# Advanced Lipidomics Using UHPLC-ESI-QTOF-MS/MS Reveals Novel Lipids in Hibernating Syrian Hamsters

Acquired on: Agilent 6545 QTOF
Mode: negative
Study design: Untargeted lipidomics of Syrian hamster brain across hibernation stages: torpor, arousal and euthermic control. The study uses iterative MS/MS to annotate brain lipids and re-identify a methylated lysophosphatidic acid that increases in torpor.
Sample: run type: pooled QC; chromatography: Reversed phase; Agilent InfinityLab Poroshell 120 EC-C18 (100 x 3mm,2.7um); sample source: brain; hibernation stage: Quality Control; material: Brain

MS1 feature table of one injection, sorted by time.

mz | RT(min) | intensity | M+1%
283.228 | 1.19 | 1.1e3 | -
161.006 | 1.22 | 2.5e3 | -
289.086 | 1.24 | 2.4e3 | 23
265.147 | 1.24 | 4.2e3 | -
297.153 | 1.25 | 1.7e3 | -
185.155 | 1.27 | 1.6e3 | -
380.934 | 1.27 | 7.5e2 | -
321.242 | 1.28 | 1.3e3 | -
345.243 | 1.29 | 1.6e3 | 33
208.098 | 1.29 | 1.4e3 | -
335.222 | 1.32 | 1.7e3 | -
495.380 | 1.34 | 8.5e2 | -
102.974 | 1.34 | 7.6e2 | -
313.238 | 1.34 | 1.7e3 | -
200.954 | 1.34 | 1.0e3 | -
223.170 | 1.38 | 7.7e2 | -
309.174 | 1.41 | 1.7e3 | -
178.973 | 1.41 | 9.8e2 | -
347.258 | 1.44 | 2.5e3 | -
311.168 | 1.44 | 3.9e3 | 23
415.271 | 1.45 | 1.2e3 | -
216.978 | 1.45 | 1.1e3 | -
301.218 | 1.46 | 8.7e2 | -
341.212 | 1.48 | 5.2e3 | 23
301.216 | 1.48 | 1.0e3 | -
250.144 | 1.49 | 1.7e3 | -
271.228 | 1.49 | 8.2e2 | -
353.200 | 1.49 | 1.2e3 | -
340.248 | 1.49 | 7.6e2 | -
343.227 | 1.51 | 5.2e3 | 21
124.966 | 1.52 | 1.8e3 | -
455.290 | 1.52 | 9.6e2 | -
364.960 | 1.54 | 1.4e3 | -
321.243 | 1.60 | 8.3e2 | -
102.965 | 1.62 | 1.8e3 | -
590.249 | 1.64 | 1.9e3 | -
362.290 | 1.64 | 1.0e3 | -
226.164 | 1.64 | 9.5e2 | -
688.226 | 1.64 | 8.4e2 | -
619.288 | 1.66 | 4.0e3 | 36
225.185 | 1.67 | 3.5e3 | -
544.268 | 1.68 | 1.2e3 | 28
226.189 | 1.68 | 9.6e2 | -
433.316 | 1.69 | 2.2e3 | -
555.272 | 1.70 | 2.8e3 | 29
441.202 | 1.71 | 1.7e3 | 29
326.187 | 1.71 | 1.1e3 | -
431.301 | 1.72 | 4.3e3 | 25
101.967 | 1.72 | 2.7e3 | -
347.258 | 1.73 | 1.3e3 | 36
410.237 | 1.73 | 1.3e3 | 35
384.254 | 1.73 | 1.3e3 | -
293.178 | 1.74 | 1.7e3 | 22
531.272 | 1.76 | 1.2e3 | 31
485.139 | 1.76 | 7.9e2 | -
213.186 | 1.77 | 3.1e3 | 19
360.254 | 1.78 | 1.7e3 | 35
271.228 | 1.87 | 1.3e3 | -
374.270 | 1.88 | 7.6e2 | -
495.251 | 1.89 | 8.1e2 | -
217.003 | 1.89 | 2.6e3 | -
295.227 | 1.89 | 1.5e3 | 33
433.317 | 1.90 | 1.2e3 | -
626.345 | 1.94 | 7.8e2 | -
388.285 | 1.94 | 1.5e3 | -
471.251 | 1.94 | 8.4e2 | -
552.330 | 1.95 | 2.5e3 | 26
342.264 | 1.98 | 4.9e3 | 22
251.201 | 1.99 | 3.0e3 | 23
431.301 | 1.99 | 3.5e3 | 29
123.969 | 2.00 | 2.6e3 | -
446.963 | 2.00 | 1.2e3 | -
602.345 | 2.00 | 1.1e3 | 54
571.288 | 2.03 | 2.6e3 | 27
433.316 | 2.03 | 1.4e3 | -
688.284 | 2.03 | 1.1e3 | -
450.262 | 2.04 | 2.1e3 | 27
606.280 | 2.04 | 1.8e3 | 27
169.972 | 2.04 | 8.3e2 | -
362.237 | 2.04 | 8.0e2 | -
337.205 | 2.04 | 7.9e2 | -
239.201 | 2.04 | 2.0e3 | -
282.957 | 2.05 | 2.1e3 | -
297.243 | 2.06 | 2.6e3 | 27
522.283 | 2.06 | 9.2e2 | -
708.348 | 2.07 | 9.6e2 | 42
496.267 | 2.07 | 9.4e2 | 36
582.281 | 2.09 | 1.6e3 | 35
312.253 | 2.09 | 9.8e2 | -
664.286 | 2.10 | 9.8e2 | -
180.940 | 2.14 | 1.1e3 | -
684.349 | 2.14 | 1.3e3 | -
347.258 | 2.14 | 8.0e2 | -
368.281 | 2.16 | 3.2e3 | 26
770.287 | 2.16 | 2.3e3 | 38
622.254 | 2.16 | 2.0e3 | 30
632.274 | 2.16 | 1.5e3 | 35
546.260 | 2.16 | 1.2e3 | 31
1049.562 | 2.16 | 1.0e3 | 68
170.969 | 2.16 | 1.0e3 | -
358.250 | 2.16 | 8.3e2 | -
830.224 | 2.16 | 7.5e2 | -
225.161 | 2.17 | 5.7e3 | -
688.284 | 2.17 | 5.7e3 | 37
710.265 | 2.17 | 1.5e3 | 34
852.288 | 2.17 | 1.2e3 | 42
726.239 | 2.17 | 1.1e3 | 37
748.221 | 2.17 | 9.0e2 | -
628.262 | 2.17 | 8.5e2 | 38
714.278 | 2.17 | 8.1e2 | 49
597.304 | 2.18 | 1.8e3 | 32
644.236 | 2.18 | 1.5e3 | -
1006.009 | 2.20 | 1.3e3 | -
578.346 | 2.22 | 2.0e3 | 38
544.265 | 2.22 | 1.3e3 | 26
388.252 | 2.23 | 9.8e2 | -
167.975 | 2.24 | 2.2e3 | -
620.236 | 2.24 | 1.6e3 | 31
598.254 | 2.24 | 1.4e3 | 38
686.265 | 2.24 | 1.3e3 | -
702.240 | 2.24 | 1.1e3 | -
664.283 | 2.24 | 4.8e3 | 33
746.287 | 2.24 | 2.0e3 | 37
608.276 | 2.24 | 1.6e3 | -
828.289 | 2.24 | 1.3e3 | 32
768.268 | 2.24 | 7.4e2 | -
724.222 | 2.25 | 9.5e2 | -
265.217 | 2.27 | 7.8e2 | -
338.268 | 2.28 | 2.1e3 | -
572.298 | 2.28 | 1.3e3 | 26
431.302 | 2.29 | 9.7e2 | -
476.278 | 2.29 | 2.2e3 | 36
206.936 | 2.31 | 8.0e2 | -
509.288 | 2.32 | 2.6e3 | 28
169.972 | 2.32 | 7.8e2 | -
180.975 | 2.34 | 7.9e2 | -
323.259 | 2.35 | 1.1e3 | -
335.220 | 2.37 | 2.5e3 | 28
151.026 | 2.37 | 1.3e3 | -
415.271 | 2.37 | 8.1e2 | 40
417.223 | 2.37 | 8.0e2 | -
423.251 | 2.38 | 3.9e3 | 28
301.217 | 2.39 | 1.8e3 | 21
633.179 | 2.39 | 8.6e2 | -
573.242 | 2.39 | 3.8e3 | 37
759.457 | 2.39 | 3.4e3 | 43
363.209 | 2.39 | 2.8e3 | 26
349.214 | 2.39 | 2.6e3 | 26
191.180 | 2.39 | 2.1e3 | -
636.349 | 2.39 | 1.2e3 | 30
463.207 | 2.39 | 1.2e3 | 30
434.234 | 2.39 | 1.1e3 | -
431.217 | 2.39 | 9.5e2 | -
656.248 | 2.39 | 8.7e2 | -
715.181 | 2.39 | 8.2e2 | -
551.175 | 2.39 | 8.1e2 | -
1248.234 | 2.40 | 4.4e3 | 38
435.230 | 2.40 | 3.6e3 | 32
412.211 | 2.40 | 3.4e3 | 31
553.401 | 2.40 | 2.8e3 | 44
393.242 | 2.40 | 2.7e3 | 43
545.210 | 2.40 | 2.3e3 | 36
447.191 | 2.40 | 2.0e3 | 26
229.195 | 2.40 | 1.9e3 | -
411.215 | 2.40 | 1.8e3 | -
841.460 | 2.40 | 1.6e3 | 45
666.485 | 2.40 | 1.5e3 | 48
529.194 | 2.40 | 1.5e3 | 26
735.522 | 2.40 | 1.5e3 | 49
385.191 | 2.40 | 1.4e3 | -
822.563 | 2.40 | 1.0e3 | 50
517.233 | 2.40 | 1.0e3 | -
923.464 | 2.40 | 9.3e2 | 59
429.208 | 2.40 | 9.0e2 | -
392.245 | 2.40 | 8.8e2 | -
249.186 | 2.40 | 8.8e2 | -
352.285 | 2.40 | 8.7e2 | -
737.245 | 2.40 | 8.5e2 | 33
507.212 | 2.40 | 7.9e2 | -
733.526 | 2.40 | 7.8e2 | 62
473.192 | 2.40 | 7.4e2 | -
305.215 | 2.41 | 1.6e3 | 29
175.149 | 2.41 | 8.1e2 | -
655.244 | 2.42 | 2.0e3 | -
526.293 | 2.42 | 1.1e3 | -
502.293 | 2.43 | 8.3e2 | -
228.938 | 2.45 | 9.8e2 | -
313.237 | 2.45 | 8.0e2 | -
347.011 | 2.46 | 1.1e3 | -
366.301 | 2.48 | 1.9e3 | 25
143.991 | 2.48 | 1.1e3 | -
1006.009 | 2.49 | 1.2e3 | -
452.278 | 2.50 | 4.2e3 | 26
534.281 | 2.50 | 9.6e2 | -
356.280 | 2.51 | 3.3e3 | 25
169.984 | 2.51 | 7.8e2 | -
387.025 | 2.52 | 1.2e3 | -
361.259 | 2.53 | 4.4e3 | 23
146.966 | 2.53 | 1.2e3 | -
446.963 | 2.53 | 1.0e3 | -
200.892 | 2.53 | 1.2e3 | -
449.267 | 2.54 | 3.1e3 | 31
628.362 | 2.54 | 7.7e2 | -
349.274 | 2.55 | 1.1e3 | -
691.183 | 2.55 | 7.6e2 | -
589.234 | 2.56 | 9.0e2 | -
543.224 | 2.56 | 8.4e2 | -
549.241 | 2.57 | 4.2e3 | 31
631.244 | 2.57 | 2.3e3 | 34
387.216 | 2.57 | 1.5e3 | -
361.191 | 2.57 | 1.3e3 | -
875.463 | 2.57 | 1.3e3 | 41
410.233 | 2.57 | 1.3e3 | -
521.210 | 2.57 | 1.2e3 | -
405.208 | 2.57 | 1.0e3 | -
483.212 | 2.57 | 9.1e2 | -
412.343 | 2.57 | 8.0e2 | -
713.246 | 2.57 | 7.9e2 | 48
1224.233 | 2.58 | 4.8e3 | 46
711.457 | 2.58 | 4.5e3 | 47
411.230 | 2.58 | 4.3e3 | 28
529.400 | 2.58 | 3.7e3 | 46
325.214 | 2.58 | 3.3e3 | 19
388.211 | 2.58 | 3.2e3 | 19
793.460 | 2.58 | 2.2e3 | 42
711.522 | 2.58 | 2.0e3 | 48
423.192 | 2.58 | 1.8e3 | 26
231.211 | 2.58 | 1.4e3 | 23
723.541 | 2.58 | 1.4e3 | 57
505.194 | 2.58 | 1.2e3 | -
439.208 | 2.58 | 1.2e3 | -
407.217 | 2.58 | 1.1e3 | -
461.222 | 2.58 | 9.6e2 | -
368.245 | 2.58 | 8.3e2 | -
580.360 | 2.58 | 4.9e3 | 36
369.242 | 2.58 | 2.6e3 | 26
301.305 | 2.58 | 2.6e3 | -
880.567 | 2.58 | 2.4e3 | 54
285.221 | 2.58 | 2.3e3 | 20
642.484 | 2.58 | 1.7e3 | 51
962.570 | 2.58 | 1.5e3 | 50
557.323 | 2.58 | 1.1e3 | -
709.525 | 2.58 | 1.0e3 | 73
530.302 | 2.58 | 8.0e2 | -
399.220 | 2.58 | 8.0e2 | -
491.238 | 2.59 | 2.2e3 | 35
502.294 | 2.59 | 1.6e3 | 31
592.301 | 2.59 | 1.6e3 | 23
674.304 | 2.59 | 1.0e3 | 33
1049.677 | 2.59 | 9.0e2 | 51
391.225 | 2.59 | 8.8e2 | -
1044.573 | 2.59 | 8.3e2 | -
425.327 | 2.59 | 7.9e2 | -
718.352 | 2.60 | 3.1e3 | 31
480.313 | 2.60 | 1.8e3 | 39
800.354 | 2.60 | 1.2e3 | 40
595.223 | 2.60 | 8.0e2 | -
637.233 | 2.61 | 7.9e2 | -
696.287 | 2.61 | 7.4e2 | -
526.293 | 2.63 | 4.5e3 | 34
608.297 | 2.63 | 7.4e2 | -
599.318 | 2.65 | 8.1e2 | -
443.241 | 2.66 | 1.7e3 | 26
377.216 | 2.66 | 1.2e3 | 31
395.239 | 2.66 | 9.8e2 | -
246.980 | 2.66 | 7.5e2 | -
525.241 | 2.66 | 7.4e2 | -
227.201 | 2.67 | 5.6e3 | 18
361.236 | 2.67 | 5.1e3 | 20
321.244 | 2.67 | 1.8e3 | -
285.270 | 2.68 | 1.5e3 | -
534.280 | 2.68 | 5.2e3 | 36
560.295 | 2.68 | 2.5e3 | 28
479.321 | 2.68 | 2.1e3 | -
698.287 | 2.68 | 1.4e3 | 35
638.265 | 2.68 | 9.4e2 | -
616.283 | 2.69 | 3.0e3 | 30
642.298 | 2.69 | 1.7e3 | 28
299.258 | 2.69 | 1.5e3 | -
780.289 | 2.69 | 1.0e3 | 37
430.296 | 2.70 | 4.0e3 | 35
291.232 | 2.71 | 1.4e3 | -
528.309 | 2.74 | 4.9e3 | 31
1006.009 | 2.74 | 1.2e3 | 28
610.312 | 2.74 | 9.1e2 | -
606.356 | 2.76 | 1.4e3 | -
745.253 | 2.76 | 1.0e3 | -
621.239 | 2.76 | 8.2e2 | -
684.346 | 2.76 | 8.0e2 | -
700.320 | 2.76 | 8.0e2 | -
744.367 | 2.77 | 3.2e3 | 37
517.254 | 2.77 | 1.7e3 | 34
826.370 | 2.77 | 1.7e3 | 34
618.316 | 2.77 | 9.7e2 | -
663.249 | 2.77 | 7.6e2 | -
346.274 | 2.78 | 2.9e3 | 23
407.257 | 2.78 | 1.0e3 | -
506.324 | 2.78 | 9.9e2 | -
502.293 | 2.78 | 1.1e3 | -
322.274 | 2.78 | 8.5e2 | -
305.248 | 2.79 | 5.8e3 | 23
382.296 | 2.79 | 4.3e3 | 26
594.340 | 2.79 | 8.7e2 | -
942.005 | 2.79 | 8.7e2 | -
411.251 | 2.79 | 8.0e2 | -
285.181 | 2.82 | 2.7e3 | -
630.377 | 2.82 | 1.0e3 | 38
110.007 | 2.83 | 1.3e3 | -
461.290 | 2.85 | 2.7e3 | 36
586.291 | 2.85 | 1.6e3 | 28
576.269 | 2.85 | 1.0e3 | -
500.275 | 2.85 | 1.0e3 | 27
746.284 | 2.85 | 9.7e2 | 43
598.251 | 2.85 | 8.3e2 | -
957.592 | 2.85 | 7.9e2 | 73
642.299 | 2.86 | 5.6e3 | 30
724.302 | 2.86 | 2.5e3 | 33
664.281 | 2.86 | 1.5e3 | 27
806.306 | 2.86 | 1.3e3 | 46
681.323 | 2.86 | 1.2e3 | 31
340.203 | 2.86 | 9.0e2 | -
680.255 | 2.86 | 8.7e2 | -
668.293 | 2.86 | 8.6e2 | -
546.280 | 2.89 | 2.6e3 | 23
628.284 | 2.89 | 1.1e3 | 34
411.252 | 2.90 | 3.7e3 | 27
610.312 | 2.90 | 2.4e3 | 52
692.315 | 2.90 | 1.4e3 | 49
427.231 | 2.90 | 1.1e3 | -
493.254 | 2.90 | 1.0e3 | -
433.272 | 2.91 | 3.2e3 | 25
285.264 | 2.91 | 1.6e3 | -
655.422 | 2.91 | 1.0e3 | 40
429.228 | 2.91 | 1.0e3 | -
341.305 | 2.93 | 2.2e3 | 29
551.343 | 2.93 | 8.5e2 | -
437.290 | 2.94 | 3.3e3 | -
387.273 | 2.94 | 1.1e3 | -
309.222 | 2.94 | 1.0e3 | -
437.247 | 2.94 | 9.7e2 | -
328.983 | 2.95 | 7.5e2 | -
593.019 | 2.96 | 8.5e2 | -
427.017 | 2.96 | 8.1e2 | -
421.276 | 2.96 | 7.6e2 | -
375.274 | 2.97 | 1.0e3 | -
469.007 | 2.97 | 7.4e2 | -
387.251 | 2.98 | 2.3e3 | 28
469.254 | 2.99 | 1.1e3 | -
178.944 | 2.99 | 1.0e3 | -
158.938 | 2.99 | 1.0e3 | -
433.318 | 2.99 | 9.8e2 | -
403.231 | 2.99 | 7.5e2 | -
511.017 | 3.00 | 9.2e2 | -
285.222 | 3.04 | 1.3e3 | -
342.246 | 3.04 | 1.1e3 | -
413.245 | 3.04 | 7.5e2 | -
407.316 | 3.05 | 1.1e3 | -
518.287 | 3.06 | 3.0e3 | 39
351.220 | 3.06 | 1.6e3 | 35
661.527 | 3.06 | 1.1e3 | 52
403.264 | 3.06 | 9.1e2 | -
393.267 | 3.06 | 8.6e2 | -
457.194 | 3.06 | 7.4e2 | -
501.242 | 3.07 | 4.7e3 | 32
615.458 | 3.07 | 3.6e3 | 39
1176.233 | 3.07 | 3.5e3 | 41
583.245 | 3.07 | 3.2e3 | 32
697.461 | 3.07 | 2.6e3 | 36
459.231 | 3.07 | 1.9e3 | -
363.230 | 3.07 | 1.7e3 | 20
675.541 | 3.07 | 1.5e3 | 42
600.289 | 3.07 | 1.3e3 | 32
413.222 | 3.07 | 1.0e3 | -
561.180 | 3.07 | 8.8e2 | -
445.233 | 3.07 | 8.7e2 | -
623.237 | 3.07 | 8.4e2 | -
861.465 | 3.07 | 8.2e2 | 71
533.454 | 3.08 | 4.2e3 | 43
481.400 | 3.08 | 2.4e3 | 44
663.522 | 3.08 | 2.2e3 | 53
377.228 | 3.08 | 1.5e3 | 27
779.464 | 3.08 | 1.5e3 | 44
541.234 | 3.08 | 1.4e3 | 40
665.246 | 3.08 | 1.3e3 | 34
313.191 | 3.08 | 9.1e2 | -
594.485 | 3.08 | 8.4e2 | 55
340.208 | 3.08 | 2.2e3 | 22
305.216 | 3.08 | 1.7e3 | -
321.241 | 3.08 | 1.3e3 | -
295.225 | 3.08 | 1.2e3 | -
707.235 | 3.08 | 9.4e2 | -
356.215 | 3.09 | 1.1e3 | -
375.275 | 3.10 | 3.4e3 | 33
571.493 | 3.10 | 1.1e3 | -
188.959 | 3.11 | 7.7e2 | -
413.291 | 3.13 | 1.2e3 | 35
511.017 | 3.13 | 9.9e2 | -
504.309 | 3.14 | 1.1e3 | -
293.248 | 3.15 | 2.4e3 | 20
387.251 | 3.15 | 1.5e3 | -
